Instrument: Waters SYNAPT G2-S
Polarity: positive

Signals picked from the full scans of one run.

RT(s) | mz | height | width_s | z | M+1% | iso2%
628 | 103.950 | 7.8e2 | 17 | - | - | -
628 | 179.102 | 4.5e2 | 13 | - | - | -
628 | 441.306 | 4.2e2 | 15 | - | - | -
628 | 279.156 | 2.4e2 | 38 | - | - | -
628 | 339.164 | 1.7e2 | 24 | - | - | -
630 | 239.087 | 8.6e2 | 51 | - | - | -
630 | 229.139 | 7.9e2 | 42 | - | - | -
630 | 345.208 | 6.4e2 | 17 | - | - | -
630 | 273.169 | 5.2e2 | 24 | - | - | -
630 | 263.164 | 4.2e2 | 11 | - | - | -
630 | 117.953 | 4.0e2 | 51 | - | - | -
630 | 142.961 | 3.0e2 | 11 | - | - | -
630 | 371.192 | 3.0e2 | 21 | - | - | -
630 | 158.091 | 2.6e2 | 32 | - | - | -
630 | 215.888 | 2.6e2 | 24 | - | - | -
630 | 349.207 | 2.2e2 | 17 | - | - | -
630 | 311.167 | 1.8e2 | 17 | - | - | -
632 | 245.152 | 2.3e2 | 15 | - | - | -
635 | 184.881 | 5.9e2 | 44 | - | - | -
635 | 124.080 | 5.8e2 | 19 | - | - | -
635 | 72.930 | 5.8e2 | 97 | - | - | -
635 | 480.287 | 2.9e2 | 42 | - | - | -
635 | 133.968 | 2.4e2 | 17 | - | - | -
635 | 489.222 | 2.4e2 | 22 | - | - | -
635 | 323.151 | 2.3e2 | 16 | - | - | -
635 | 270.099 | 1.8e2 | 11 | - | - | -
637 | 173.075 | 8.5e2 | 38 | - | - | -
637 | 507.211 | 6.8e2 | 10 | - | - | -
637 | 523.190 | 6.4e2 | 12 | - | - | -
637 | 284.240 | 4.2e2 | 18 | - | - | -
637 | 513.333 | 3.6e2 | 11 | - | - | -
637 | 115.973 | 3.5e2 | 27 | - | - | -
637 | 279.192 | 3.2e2 | 22 | - | - | -
637 | 171.095 | 2.2e2 | 28 | - | - | -
637 | 116.966 | 1.5e2 | 13 | - | - | -
639 | 313.238 | 8.0e2 | 13 | - | - | -
639 | 273.167 | 6.9e2 | 74 | - | - | -
639 | 316.324 | 6.9e2 | 11 | - | - | -
639 | 233.073 | 5.2e2 | 24 | - | - | -
639 | 214.248 | 4.6e2 | 32 | - | - | -
639 | 265.177 | 4.2e2 | 55 | - | - | -
639 | 488.312 | 3.3e2 | 8 | - | - | -
639 | 230.888 | 2.8e2 | 42 | - | - | -
639 | 170.092 | 2.2e2 | 10 | - | - | -
639 | 94.959 | 1.9e2 | 19 | - | - | -
639 | 93.968 | 1.8e2 | 12 | - | - | -
641 | 267.157 | 6.3e2 | 6 | - | - | -
641 | 337.253 | 4.3e2 | 27 | - | - | -
641 | 335.222 | 3.7e2 | 40 | - | - | -
641 | 78.992 | 3.1e2 | 36 | - | - | -
641 | 125.980 | 2.9e2 | 46 | - | - | -
641 | 203.102 | 2.6e2 | 17 | - | - | -
641 | 248.862 | 1.8e2 | 13 | - | - | -
643 | 213.886 | 5.6e2 | 44 | - | - | -
643 | 275.162 | 3.6e2 | 23 | - | - | -
643 | 219.053 | 3.0e2 | 21 | - | - | -
643 | 245.878 | 2.9e2 | 31 | - | - | -
643 | 466.294 | 2.6e2 | 10 | - | - | -
645 | 141.953 | 9.2e2 | 42 | - | - | -
645 | 87.997 | 5.1e2 | 44 | - | - | -
645 | 245.078 | 3.2e2 | 17 | - | - | -
648 | 429.249 | 3.4e2 | 23 | - | - | -
648 | 153.122 | 3.3e2 | 12 | - | - | -
648 | 285.097 | 3.2e2 | 14 | - | - | -
649 | 399.156 | 8.0e2 | 5 | - | - | -
649 | 140.990 | 4.1e2 | 35 | - | - | -
649 | 284.294 | 2.8e2 | 31 | - | - | -
651 | 241.176 | 7.1e2 | 5 | - | - | -
651 | 311.185 | 7.1e2 | 23 | - | - | -
651 | 219.133 | 5.6e2 | 10 | - | - | -
651 | 123.111 | 4.7e2 | 18 | - | - | -
651 | 453.217 | 3.5e2 | 27 | - | - | -
651 | 257.098 | 3.3e2 | 14 | - | - | -
651 | 167.138 | 2.6e2 | 27 | - | - | -
653 | 454.234 | 9.5e2 | 13 | - | - | -
653 | 323.267 | 9.5e2 | 15 | - | - | -
653 | 189.123 | 9.2e2 | 15 | - | - | -
653 | 421.191 | 9.0e2 | 17 | - | - | -
653 | 217.190 | 8.9e2 | 6 | - | - | -
653 | 409.186 | 8.8e2 | 13 | - | - | -
653 | 115.048 | 7.1e2 | 14 | - | - | -
653 | 117.063 | 6.6e2 | 18 | - | - | -
653 | 197.127 | 6.0e2 | 15 | - | - | -
653 | 198.182 | 5.7e2 | 6 | - | - | -
653 | 358.046 | 5.6e2 | 13 | - | - | -
653 | 489.259 | 5.0e2 | 13 | - | - | -
653 | 83.078 | 4.6e2 | 38 | - | - | -
653 | 251.162 | 4.1e2 | 22 | - | - | -
653 | 179.103 | 4.0e2 | 22 | - | - | -
653 | 413.297 | 3.9e2 | 20 | - | - | -
653 | 395.173 | 3.2e2 | 62 | - | - | -
653 | 173.091 | 2.7e2 | 29 | - | - | -
655 | 171.112 | 7.5e2 | 28 | - | - | -
655 | 395.231 | 6.9e2 | 13 | - | - | -
655 | 549.279 | 5.9e2 | 13 | - | - | -
655 | 288.205 | 2.8e2 | 15 | - | - | -
655 | 137.090 | 2.8e2 | 12 | - | - | -
655 | 326.217 | 1.8e2 | 27 | - | - | -
657 | 253.215 | 5.3e2 | 20 | - | - | -
657 | 523.208 | 3.5e2 | 13 | - | - | -
657 | 297.242 | 1.9e2 | 13 | - | - | -
660 | 446.220 | 6.2e2 | 15 | - | - | -
660 | 181.097 | 4.7e2 | 18 | - | - | -
660 | 583.212 | 4.4e2 | 13 | - | - | -
660 | 167.066 | 4.4e2 | 11 | - | - | -
660 | 90.500 | 4.4e2 | 43 | - | - | -
660 | 281.104 | 3.7e2 | 17 | - | - | -
660 | 551.276 | 3.5e2 | 17 | - | - | -
660 | 357.261 | 2.8e2 | 16 | - | - | -
660 | 137.126 | 2.6e2 | 32 | - | - | -
662 | 167.102 | 9.5e2 | 21 | - | - | -
662 | 223.166 | 9.3e2 | 13 | - | - | -
662 | 227.176 | 9.0e2 | 7 | - | - | -
662 | 302.220 | 8.8e2 | 13 | - | - | -
662 | 376.298 | 8.4e2 | 15 | - | - | -
662 | 297.219 | 8.3e2 | 11 | - | - | -
662 | 451.183 | 8.3e2 | 13 | - | - | -
662 | 200.142 | 8.0e2 | 17 | - | - | -
662 | 489.226 | 7.8e2 | 13 | - | - | -
662 | 228.613 | 7.5e2 | 13 | - | - | -
662 | 213.160 | 7.4e2 | 16 | - | - | -
662 | 295.242 | 7.4e2 | 13 | - | - | -
662 | 141.064 | 7.3e2 | 13 | - | - | -
662 | 183.111 | 7.2e2 | 34 | - | - | -
662 | 273.184 | 6.8e2 | 9 | - | - | -
662 | 487.248 | 6.8e2 | 7 | - | - | -
662 | 165.064 | 6.4e2 | 15 | - | - | -
662 | 255.210 | 5.9e2 | 7 | - | - | -
662 | 157.096 | 5.9e2 | 7 | - | - | -
662 | 143.079 | 5.7e2 | 15 | - | - | -
662 | 175.106 | 5.6e2 | 25 | - | - | -
662 | 77.032 | 5.4e2 | 23 | - | - | -
662 | 298.262 | 5.0e2 | 13 | - | - | -
662 | 861.529 | 4.8e2 | 13 | - | - | -
662 | 153.064 | 4.3e2 | 13 | - | - | -
662 | 197.125 | 2.3e2 | 36 | - | - | -
664 | 279.211 | 4.8e2 | 13 | - | - | -
664 | 281.100 | 2.5e2 | 24 | - | - | -
666 | 307.190 | 4.0e2 | 40 | - | - | -
666 | 253.138 | 3.6e2 | 24 | - | - | -
666 | 295.228 | 3.0e2 | 51 | - | - | -
668 | 213.886 | 5.3e2 | 60 | - | - | -
668 | 373.189 | 4.6e2 | 30 | - | - | -
668 | 291.194 | 3.9e2 | 24 | - | - | -
668 | 242.283 | 3.1e2 | 17 | - | - | -
668 | 279.231 | 2.9e2 | 13 | - | - | -
670 | 113.053 | 5.8e2 | 22 | - | - | -
670 | 271.169 | 5.5e2 | 22 | - | - | -
670 | 671.297 | 4.9e2 | 7 | - | - | -
670 | 270.102 | 4.1e2 | 36 | - | - | -
670 | 327.199 | 3.5e2 | 40 | - | - | -
673 | 223.107 | 4.2e2 | 11 | - | - | -
673 | 261.109 | 3.3e2 | 11 | - | - | -
673 | 225.109 | 3.1e2 | 15 | - | - | -
673 | 125.980 | 1.9e2 | 16 | - | - | -
675 | 323.187 | 6.0e2 | 10 | - | - | -
675 | 275.161 | 3.6e2 | 15 | - | - | -
675 | 158.091 | 3.4e2 | 68 | - | - | -
675 | 145.949 | 2.5e2 | 15 | - | - | -
677 | 111.962 | 2.0e2 | 13 | - | - | -
679 | 211.109 | 8.5e2 | 14 | - | - | -
679 | 413.144 | 7.9e2 | 51 | - | - | -
679 | 372.312 | 2.9e2 | 12 | - | - | -
679 | 135.074 | 2.1e2 | 12 | - | - | -
681 | 100.503 | 5.4e2 | 61 | - | - | -
681 | 436.352 | 5.2e2 | 29 | - | - | -
681 | 163.033 | 4.9e2 | 9 | - | - | -
681 | 261.112 | 4.2e2 | 11 | - | - | -
681 | 143.975 | 3.5e2 | 20 | - | - | -
681 | 112.960 | 2.9e2 | 51 | - | - | -
681 | 257.134 | 2.9e2 | 46 | - | - | -
681 | 281.175 | 2.6e2 | 25 | - | - | -
681 | 245.077 | 2.1e2 | 14 | - | - | -
683 | 84.953 | 6.0e2 | 18 | - | - | -
683 | 199.129 | 3.2e2 | 11 | - | - | -
683 | 253.104 | 2.8e2 | 15 | - | - | -
683 | 172.128 | 2.8e2 | 23 | - | - | -
683 | 752.618 | 2.4e2 | 22 | - | - | -
686 | 140.987 | 5.3e2 | 18 | - | - | -
686 | 211.167 | 5.1e2 | 23 | - | - | -
686 | 482.302 | 2.9e2 | 22 | - | - | -
686 | 339.186 | 2.3e2 | 16 | - | - | -
686 | 165.159 | 1.9e2 | 20 | - | - | -
688 | 255.193 | 8.6e2 | 5 | - | - | -
688 | 199.166 | 6.7e2 | 12 | - | - | -
688 | 427.289 | 5.3e2 | 12 | - | - | -
688 | 183.108 | 4.2e2 | 33 | - | - | -
688 | 142.981 | 3.5e2 | 25 | - | - | -
688 | 415.311 | 3.4e2 | 71 | - | - | -
688 | 81.063 | 2.8e2 | 20 | - | - | -
688 | 109.070 | 2.4e2 | 27 | - | - | -
688 | 91.022 | 1.7e2 | 10 | - | - | -
690 | 241.882 | 9.4e2 | 72 | - | - | -
690 | 416.381 | 8.9e2 | 7 | - | - | -
690 | 465.254 | 5.4e2 | 6 | - | - | -
690 | 329.209 | 4.8e2 | 13 | - | - | -
690 | 236.165 | 4.6e2 | 38 | - | - | -
690 | 78.992 | 3.5e2 | 48 | - | - | -
690 | 287.203 | 2.9e2 | 13 | - | - | -
690 | 114.974 | 1.9e2 | 15 | - | - | -
691 | 237.183 | 5.6e2 | 17 | - | - | -
691 | 295.188 | 5.4e2 | 10 | - | - | -
691 | 211.164 | 4.0e2 | 11 | - | - | -
691 | 365.211 | 3.5e2 | 29 | - | - | -
691 | 321.206 | 3.0e2 | 21 | - | - | -
691 | 627.236 | 2.6e2 | 15 | - | - | -
693 | 322.182 | 7.6e2 | 10 | - | - | -
693 | 281.102 | 3.8e2 | 11 | - | - | -
693 | 265.252 | 3.3e2 | 28 | - | - | -
693 | 96.965 | 2.7e2 | 17 | - | - | -
693 | 151.106 | 2.4e2 | 19 | - | - | -
694 | 337.109 | 8.1e2 | 11 | - | - | -
694 | 309.186 | 5.6e2 | 12 | - | - | -
694 | 441.306 | 4.4e2 | 38 | - | - | -
694 | 414.146 | 3.7e2 | 10 | - | - | -
694 | 662.294 | 3.7e2 | 11 | - | - | -
694 | 369.387 | 3.6e2 | 9 | - | - | -
694 | 785.307 | 2.5e2 | 20 | - | - | -
694 | 174.145 | 2.1e2 | 7 | - | - | -
696 | 398.171 | 4.8e2 | 28 | - | - | -
696 | 329.212 | 4.6e2 | 27 | - | - | -
696 | 233.077 | 3.6e2 | 10 | - | - | -
696 | 261.108 | 3.5e2 | 20 | - | - | -
696 | 237.220 | 2.9e2 | 12 | - | - | -
696 | 138.975 | 2.2e2 | 13 | - | - | -
696 | 219.135 | 2.2e2 | 14 | - | - | -
696 | 145.950 | 2.1e2 | 15 | - | - | -
696 | 129.065 | 1.5e2 | 12 | - | - | -
698 | 449.271 | 6.5e2 | 6 | - | - | -
698 | 181.117 | 5.3e2 | 19 | - | - | -
698 | 245.878 | 4.7e2 | 71 | - | - | -
698 | 347.129 | 4.6e2 | 11 | - | - | -
698 | 646.321 | 3.4e2 | 8 | - | - | -
698 | 195.170 | 3.3e2 | 46 | - | - | -
698 | 148.082 | 2.2e2 | 17 | - | - | -
698 | 127.973 | 2.2e2 | 29 | - | - | -
698 | 174.123 | 2.0e2 | 13 | - | - | -
700 | 293.155 | 4.9e2 | 10 | - | - | -
700 | 122.958 | 4.8e2 | 44 | - | - | -
700 | 241.067 | 4.4e2 | 60 | - | - | -
700 | 457.281 | 3.1e2 | 20 | - | - | -
700 | 223.166 | 3.0e2 | 29 | - | - | -
700 | 297.243 | 2.9e2 | 18 | - | - | -
700 | 149.076 | 2.5e2 | 40 | - | - | -
700 | 138.967 | 2.4e2 | 17 | - | - | -
700 | 131.080 | 1.9e2 | 19 | - | - | -
702 | 117.063 | 6.4e2 | 13 | - | - | -
702 | 137.959 | 5.7e2 | 25 | - | - | -
702 | 159.112 | 5.6e2 | 17 | - | - | -
702 | 207.170 | 5.1e2 | 12 | - | - | -
702 | 247.203 | 4.6e2 | 12 | - | - | -
702 | 253.214 | 4.3e2 | 8 | - | - | -
702 | 175.106 | 3.9e2 | 21 | - | - | -
702 | 101.951 | 2.6e2 | 65 | - | - | -
704 | 179.030 | 7.5e2 | 13 | - | - | -
704 | 339.162 | 6.6e2 | 27 | - | - | -
704 | 337.238 | 6.3e2 | 9 | - | - | -
704 | 279.231 | 4.4e2 | 52 | - | - | -
704 | 402.366 | 4.3e2 | 41 | - | - | -
704 | 265.178 | 3.7e2 | 8 | - | - | -
704 | 311.203 | 2.9e2 | 28 | - | - | -
704 | 556.853 | 2.7e2 | 13 | - | - | -
704 | 597.247 | 2.5e2 | 15 | - | - | -
706 | 311.295 | 7.0e2 | 11 | - | - | -
706 | 117.953 | 5.2e2 | 47 | - | - | -
706 | 312.330 | 2.4e2 | 30 | - | - | -
706 | 523.205 | 2.2e2 | 26 | - | - | -
708 | 451.289 | 8.6e2 | 11 | - | - | -
708 | 428.383 | 7.1e2 | 9 | - | - | -
708 | 605.371 | 6.5e2 | 18 | - | - | -
708 | 273.167 | 5.2e2 | 28 | - | - | -
708 | 270.101 | 4.9e2 | 38 | - | - | -
708 | 429.303 | 4.9e2 | 19 | - | - | -
708 | 195.025 | 4.1e2 | 31 | - | - | -
708 | 460.205 | 3.8e2 | 15 | - | - | -
708 | 248.861 | 3.6e2 | 19 | - | - | -
708 | 167.014 | 3.4e2 | 22 | - | - | -
708 | 88.995 | 3.0e2 | 16 | - | - | -
708 | 213.034 | 2.1e2 | 15 | - | - | -
712 | 788.509 | 8.0e2 | 9 | - | - | -
712 | 876.566 | 6.4e2 | 9 | - | - | -
712 | 137.036 | 5.6e2 | 64 | - | - | -
712 | 283.175 | 4.2e2 | 19 | - | - | -
712 | 356.300 | 3.9e2 | 39 | - | - | -
712 | 253.108 | 3.5e2 | 15 | - | - | -
712 | 250.860 | 2.4e2 | 22 | - | - | -
712 | 109.963 | 2.2e2 | 17 | - | - | -
713 | 359.173 | 4.3e2 | 27 | - | - | -
713 | 429.251 | 3.0e2 | 31 | - | - | -
713 | 221.152 | 3.0e2 | 30 | - | - | -
713 | 508.396 | 2.7e2 | 30 | - | - | -
713 | 383.208 | 2.4e2 | 28 | - | - | -
715 | 309.205 | 9.4e2 | 8 | - | - | -
715 | 457.303 | 7.4e2 | 17 | - | - | -
715 | 165.986 | 7.1e2 | 22 | - | - | -
715 | 250.176 | 5.4e2 | 28 | - | - | -
715 | 335.221 | 4.7e2 | 32 | - | - | -
715 | 263.235 | 3.8e2 | 21 | - | - | -
715 | 251.090 | 3.1e2 | 31 | - | - | -
717 | 839.334 | 7.5e2 | 26 | - | - | -
717 | 717.461 | 7.1e2 | 8 | - | - | -
717 | 570.490 | 4.4e2 | 11 | - | - | -
717 | 413.296 | 4.0e2 | 21 | - | - | -
717 | 217.155 | 2.7e2 | 13 | - | - | -
717 | 174.123 | 2.6e2 | 26 | - | - | -
717 | 115.973 | 1.7e2 | 26 | - | - | -
717 | 262.180 | 1.5e2 | 13 | - | - | -
719 | 412.292 | 8.8e2 | 13 | - | - | -
719 | 628.406 | 5.9e2 | 11 | - | - | -
719 | 245.224 | 3.4e2 | 11 | - | - | -
721 | 251.162 | 7.6e2 | 9 | - | - | -
721 | 77.031 | 4.0e2 | 26 | - | - | -
721 | 133.080 | 3.4e2 | 40 | - | - | -
721 | 113.053 | 2.4e2 | 22 | - | - | -
725 | 317.211 | 6.5e2 | 20 | - | - | -
725 | 411.148 | 3.6e2 | 50 | - | - | -
725 | 335.202 | 2.6e2 | 13 | - | - | -
725 | 395.175 | 1.9e2 | 17 | - | - | -
727 | 140.987 | 4.3e2 | 38 | - | - | -
727 | 460.206 | 3.5e2 | 26 | - | - | -
727 | 252.857 | 2.7e2 | 14 | - | - | -
727 | 307.225 | 1.8e2 | 9 | - | - | -
727 | 91.498 | 1.7e2 | 28 | - | - | -
729 | 584.506 | 6.4e2 | 15 | - | - | -
729 | 255.230 | 6.4e2 | 26 | - | - | -
729 | 229.157 | 2.1e2 | 28 | - | - | -
731 | 479.284 | 5.2e2 | 13 | - | - | -
733 | 145.096 | 9.3e2 | 18 | - | - | -
733 | 415.221 | 9.0e2 | 7 | - | - | -
733 | 107.078 | 8.3e2 | 11 | - | - | -
733 | 289.215 | 8.2e2 | 11 | - | - | -
733 | 95.078 | 7.2e2 | 26 | - | - | -
733 | 109.095 | 7.1e2 | 13 | - | - | -
733 | 498.284 | 7.1e2 | 14 | - | - | -
733 | 105.063 | 6.3e2 | 9 | - | - | -
733 | 223.166 | 6.1e2 | 22 | - | - | -
733 | 535.276 | 5.6e2 | 9 | - | - | -
733 | 159.112 | 5.5e2 | 13 | - | - | -
733 | 161.128 | 5.4e2 | 19 | - | - | -
733 | 133.095 | 5.4e2 | 61 | - | - | -
733 | 147.111 | 5.3e2 | 20 | - | - | -
733 | 373.193 | 4.8e2 | 36 | - | - | -
733 | 275.199 | 4.3e2 | 26 | - | - | -
733 | 173.076 | 3.6e2 | 32 | - | - | -
733 | 199.144 | 3.5e2 | 9 | - | - | -
733 | 199.176 | 3.4e2 | 43 | - | - | -
733 | 151.143 | 3.0e2 | 28 | - | - | -
733 | 611.263 | 3.0e2 | 24 | - | - | -
733 | 235.204 | 2.9e2 | 53 | - | - | -
733 | 78.992 | 2.6e2 | 13 | - | - | -
733 | 137.127 | 2.3e2 | 13 | - | - | -
736 | 181.118 | 8.3e2 | 15 | - | - | -
736 | 823.348 | 8.1e2 | 54 | - | - | -
736 | 119.079 | 4.7e2 | 15 | - | - | -
736 | 237.183 | 3.8e2 | 11 | - | - | -
736 | 164.114 | 3.6e2 | 17 | - | - | -
736 | 273.221 | 2.4e2 | 24 | - | - | -
738 | 163.093 | 6.9e2 | 11 | - | - | -
739 | 146.975 | 3.4e2 | 52 | - | - | -
739 | 113.054 | 1.9e2 | 7 | - | - | -
741 | 378.267 | 7.9e2 | 11 | - | - | -
741 | 313.162 | 4.5e2 | 15 | - | - | -
741 | 93.063 | 2.0e2 | 15 | - | - | -
743 | 619.427 | 6.7e2 | 11 | - | - | -
743 | 284.237 | 5.2e2 | 28 | - | - | -
745 | 591.370 | 9.4e2 | 9 | - | - | -
745 | 553.413 | 7.6e2 | 9 | - | - | -
745 | 550.446 | 7.5e2 | 40 | - | - | -
745 | 575.394 | 6.8e2 | 9 | - | - | -
745 | 215.886 | 4.8e2 | 137 | - | - | -
745 | 295.203 | 4.7e2 | 29 | - | - | -
745 | 230.140 | 3.6e2 | 29 | - | - | -
745 | 281.100 | 3.1e2 | 24 | - | - | -
745 | 841.328 | 2.7e2 | 30 | - | - | -
745 | 273.167 | 2.7e2 | 17 | - | - | -
749 | 443.308 | 8.5e2 | 7 | - | - | -
749 | 135.074 | 5.4e2 | 32 | - | - | -
749 | 170.092 | 5.0e2 | 37 | - | - | -
749 | 132.050 | 4.7e2 | 26 | - | - | -
749 | 281.248 | 4.4e2 | 30 | - | - | -
751 | 427.286 | 6.9e2 | 11 | - | - | -
751 | 173.127 | 5.2e2 | 17 | - | - | -
751 | 415.257 | 4.8e2 | 13 | - | - | -
751 | 371.191 | 4.5e2 | 15 | - | - | -
751 | 199.146 | 4.1e2 | 41 | - | - | -
751 | 663.445 | 3.6e2 | 26 | - | - | -
751 | 313.274 | 3.3e2 | 9 | - | - | -
753 | 297.239 | 8.2e2 | 19 | - | - | -
753 | 265.252 | 7.1e2 | 29 | - | - | -
753 | 269.247 | 6.5e2 | 8 | - | - | -
753 | 399.280 | 5.7e2 | 21 | - | - | -
753 | 263.237 | 4.2e2 | 46 | - | - | -
753 | 549.428 | 2.5e2 | 24 | - | - | -
755 | 747.573 | 3.9e2 | 17 | - | - | -
755 | 495.259 | 3.4e2 | 21 | - | - | -
755 | 507.202 | 3.1e2 | 26 | - | - | -
755 | 388.399 | 2.4e2 | 23 | - | - | -
756 | 271.154 | 7.9e2 | 15 | - | - | -
756 | 273.221 | 7.5e2 | 22 | - | - | -
756 | 639.631 | 6.9e2 | 24 | - | - | -
